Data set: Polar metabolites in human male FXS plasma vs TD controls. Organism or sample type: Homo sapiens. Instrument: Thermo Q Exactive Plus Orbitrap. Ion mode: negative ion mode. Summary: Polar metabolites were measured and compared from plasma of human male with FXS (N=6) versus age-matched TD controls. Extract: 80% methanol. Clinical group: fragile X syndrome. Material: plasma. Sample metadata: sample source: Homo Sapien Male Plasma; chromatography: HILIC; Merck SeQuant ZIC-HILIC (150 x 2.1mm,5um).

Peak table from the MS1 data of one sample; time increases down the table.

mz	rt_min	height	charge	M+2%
300.040	6.47	2.2e5	1	4
144.066	6.47	8.8e4	-	-
126.055	6.47	6.9e4	-	-
290.037	6.50	6.2e5	-	-
209.066	6.50	1.0e5	-	-
175.072	6.50	9.9e4	-	-
132.065	6.50	9.2e4	-	-
118.075	6.50	8.6e4	-	-
114.055	6.52	4.6e5	-	-
90.970	6.52	2.8e5	-	-
313.931	6.52	2.0e5	-	-
123.901	6.52	1.5e5	-	-
255.132	6.52	1.3e5	-	-
136.990	6.52	1.2e5	-	-
100.984	6.52	1.0e5	-	-
137.986	6.52	9.6e4	-	-
126.019	6.52	7.9e4	-	-
96.976	6.54	8.3e5	-	-
152.001	6.54	8.1e5	-	-
122.975	6.54	4.6e5	-	-
286.912	6.54	2.6e5	-	-
174.961	6.54	2.6e5	-	-
294.888	6.54	2.1e5	-	-
74.992	6.54	1.3e5	-	-
133.991	6.54	9.1e4	-	-
117.054	6.54	7.6e4	-	-
371.868	6.54	7.3e4	-	-
140.985	6.54	6.8e4	-	-
133.051	6.57	7.5e5	-	-
210.078	6.57	2.6e5	-	-
94.976	6.57	1.7e5	-	-
78.973	6.57	7.4e4	-	-
175.953	6.57	7.0e4	-	-
75.007	6.59	6.1e5	-	-
150.030	6.59	2.8e5	-	-
178.061	6.59	1.4e5	-	-
172.951	6.59	1.1e5	-	-
117.045	6.59	8.6e4	-	-
115.050	6.59	7.7e4	-	-
95.060	6.59	7.3e4	-	-
